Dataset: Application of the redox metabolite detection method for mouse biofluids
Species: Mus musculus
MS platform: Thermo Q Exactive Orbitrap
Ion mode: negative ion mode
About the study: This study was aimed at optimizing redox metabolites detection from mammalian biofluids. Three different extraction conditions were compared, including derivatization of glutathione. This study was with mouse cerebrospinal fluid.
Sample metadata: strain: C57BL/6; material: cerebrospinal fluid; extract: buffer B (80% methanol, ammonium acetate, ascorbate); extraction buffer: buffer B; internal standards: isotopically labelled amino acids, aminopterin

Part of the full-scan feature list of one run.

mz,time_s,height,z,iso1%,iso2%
163.077,6,2.2e4,-,-,-
135.082,8,1.8e4,-,-,-
113.097,9,1.9e4,-,-,-
277.144,11,3.2e4,-,-,-
421.227,11,1.8e4,-,-,-
94.993,14,4.8e4,-,-,-
249.171,14,2.3e4,-,-,-
280.207,14,2.2e4,-,-,-
141.056,14,2.2e4,-,-,-
123.045,14,2.0e4,-,-,-
224.028,14,1.8e4,-,-,-
221.118,14,1.7e4,-,-,-
125.024,15,2.9e4,-,-,-
163.077,15,2.2e4,-,-,-
180.989,17,1.7e4,-,-,-
153.992,18,1.8e4,-,-,-
107.934,18,1.7e4,-,-,-
206.047,18,1.7e4,-,-,-
74.025,18,1.7e4,-,-,-
94.030,20,1.7e4,-,-,-
141.019,20,1.6e4,-,-,-
168.012,21,1.9e4,-,-,-
166.957,21,1.8e4,-,-,-
77.969,21,1.8e4,-,-,-
130.993,21,1.8e4,-,-,-
227.129,21,1.8e4,-,-,-
144.976,26,2.1e4,-,-,-
126.020,26,2.0e4,-,-,-
223.077,26,1.8e4,-,-,-
201.113,27,2.0e4,-,-,-
181.087,27,1.6e4,-,-,-
118.918,27,1.6e4,-,-,-
134.047,30,3.4e4,-,-,-
699.482,30,1.8e4,-,-,-
197.097,30,1.8e4,-,-,-
167.038,32,2.4e4,-,-,-
96.977,34,9.9e4,-,-,-
74.025,34,1.8e4,-,-,-
116.934,35,2.9e4,-,-,-
395.390,37,2.1e4,-,-,-
138.941,37,1.9e4,-,-,-
103.999,37,1.8e4,-,-,-
169.135,37,1.7e4,-,-,-
96.977,40,8.2e4,-,-,-
94.993,40,4.3e4,-,-,-
219.940,41,2.1e4,-,-,-
118.918,41,1.7e4,-,-,-
213.143,44,2.6e4,-,-,-
194.940,44,2.2e4,-,-,-
141.056,44,2.2e4,-,-,-
397.227,44,2.0e4,-,-,-
77.970,44,1.9e4,-,-,-
166.015,44,1.7e4,-,-,-
157.051,46,2.5e4,-,-,-
213.015,46,2.3e4,-,-,-
170.082,46,1.9e4,-,-,-
163.077,47,2.3e4,-,-,-
319.899,49,2.5e4,-,-,-
297.917,49,2.4e4,-,-,-
113.097,49,2.0e4,-,-,-
166.066,50,2.1e4,-,-,-
159.103,52,2.3e4,-,-,-
166.023,52,2.1e4,-,-,-
232.925,52,2.0e4,-,-,-
197.958,52,1.6e4,-,-,-
163.025,53,2.0e4,-,-,-
139.076,53,1.9e4,-,-,-
153.997,55,8.1e4,-,-,-
134.047,55,4.4e4,-,-,-
223.134,55,2.9e4,-,-,-
221.155,55,2.0e4,-,-,-
94.977,56,2.0e4,-,-,-
180.989,56,1.9e4,-,-,-
108.022,56,1.6e4,-,-,-
173.118,58,2.0e4,-,-,-
112.999,59,2.3e4,-,-,-
197.958,59,2.2e4,-,-,-
223.077,59,1.8e4,-,-,-
240.059,59,1.8e4,-,-,-
153.031,59,1.8e4,-,-,-
145.087,59,1.7e4,-,-,-
394.965,60,3.1e4,-,-,-
220.936,61,4.8e4,-,-,-
123.045,61,2.1e4,-,-,-
96.977,65,1.1e5,-,-,-
134.047,67,2.8e4,-,-,-
166.044,67,1.8e4,-,-,-
238.128,68,2.9e4,-,-,-
149.061,68,2.6e4,-,-,-
126.020,68,2.1e4,-,-,-
130.051,68,1.8e4,-,-,-
132.868,68,1.7e4,-,-,-
402.888,70,1.6e4,-,-,-
153.992,70,1.6e4,-,-,-
221.182,71,3.0e4,-,-,-
94.038,71,2.0e4,-,-,-
482.349,71,1.7e4,-,-,-
134.047,73,3.5e4,-,-,-
232.925,73,2.9e4,-,-,-
269.212,73,2.6e4,-,-,-
267.143,73,2.4e4,-,-,-
128.997,73,2.0e4,-,-,-
315.058,73,1.8e4,-,-,-
166.957,73,1.7e4,-,-,-
169.135,76,1.8e4,-,-,-
188.093,76,1.7e4,-,-,-
251.165,77,2.0e4,-,-,-
283.256,79,3.0e4,-,-,-
167.058,79,1.7e4,-,-,-
121.041,80,2.5e4,-,-,-
163.040,80,2.0e4,-,-,-
236.174,80,1.9e4,-,-,-
400.868,82,2.3e4,-,-,-
395.390,82,2.0e4,-,-,-
297.280,82,2.0e4,-,-,-
134.047,83,3.4e4,-,-,-
156.943,83,2.4e4,-,-,-
144.975,85,2.2e4,-,-,-
183.139,85,2.2e4,-,-,-
113.097,85,1.9e4,-,-,-
212.075,85,1.7e4,-,-,-
336.870,86,1.8e4,-,-,-
232.925,88,3.0e4,-,-,-
294.134,88,2.8e4,1,34,-
252.073,88,2.6e4,-,-,-
341.196,88,2.5e4,-,-,-
194.940,88,1.8e4,-,-,-
239.129,88,1.8e4,-,-,-
96.970,88,1.7e4,-,-,-
454.318,89,3.0e4,1,33,-
321.211,89,2.0e4,-,-,-
114.936,89,5.2e4,-,-,-
146.966,89,3.5e4,-,-,-
187.061,89,2.7e4,-,-,-
699.482,89,2.1e4,-,-,-
180.989,89,2.1e4,-,-,-
236.979,89,1.9e4,-,-,-
86.025,89,1.7e4,-,-,-
169.087,91,3.9e4,-,-,-
165.997,91,2.1e4,-,-,-
136.974,92,2.0e4,-,-,-
134.047,94,3.6e4,-,-,-
194.940,97,1.9e4,-,-,-
213.150,97,1.7e4,-,-,-
133.066,98,3.0e4,-,-,-
116.934,98,2.6e4,-,-,-
108.022,98,1.8e4,-,-,-
108.046,98,1.8e4,-,-,-
105.989,98,1.7e4,-,-,-
283.256,100,2.9e4,-,-,-
94.977,100,2.0e4,-,-,-
130.096,100,2.0e4,-,-,-
97.029,100,1.9e4,-,-,-
206.163,100,1.7e4,-,-,-
292.192,101,1.7e4,-,-,-
166.023,103,2.1e4,-,-,-
138.942,103,1.7e4,-,-,-
169.087,104,5.0e4,-,-,-
134.047,104,3.1e4,-,-,-
173.118,104,2.2e4,-,-,-
149.061,104,2.2e4,-,-,-
151.051,104,2.1e4,-,-,-
251.096,104,1.7e4,-,-,-
96.977,107,9.8e4,-,-,-
305.249,107,1.8e4,-,-,-
353.201,109,3.3e4,-,-,-
191.108,109,2.4e4,-,-,-
128.997,109,2.0e4,-,-,-
262.153,109,2.0e4,-,-,-
166.015,109,2.0e4,-,-,-
173.046,109,2.0e4,-,-,-
170.082,109,1.9e4,-,-,-
259.921,109,1.9e4,-,-,-
310.177,109,1.8e4,-,-,-
313.175,109,1.8e4,-,-,-
77.970,109,1.7e4,-,-,-
134.047,110,3.9e4,-,-,-
435.958,110,3.7e4,-,-,-
313.078,110,3.1e4,-,-,-
265.162,110,2.4e4,-,-,-
395.390,110,2.0e4,-,-,-
265.133,110,1.9e4,-,-,-
167.108,110,1.7e4,-,-,-
309.174,112,1.0e5,-,-,-
293.143,112,4.9e4,-,-,-
185.118,112,4.0e4,-,-,-
640.402,112,3.1e4,1,39,-
305.140,112,2.8e4,-,-,-
350.126,112,2.1e4,-,-,-
123.009,112,2.0e4,-,-,-
237.117,113,5.6e4,1,21,-
220.936,113,5.4e4,-,-,-
93.019,113,3.7e4,-,-,-
221.118,113,2.1e4,-,-,-
241.056,113,2.1e4,-,-,-
268.147,113,1.8e4,-,-,-
169.087,115,3.8e4,-,-,-
280.952,115,3.5e4,-,-,-
180.034,115,2.8e4,-,-,-
187.061,115,2.1e4,-,-,-
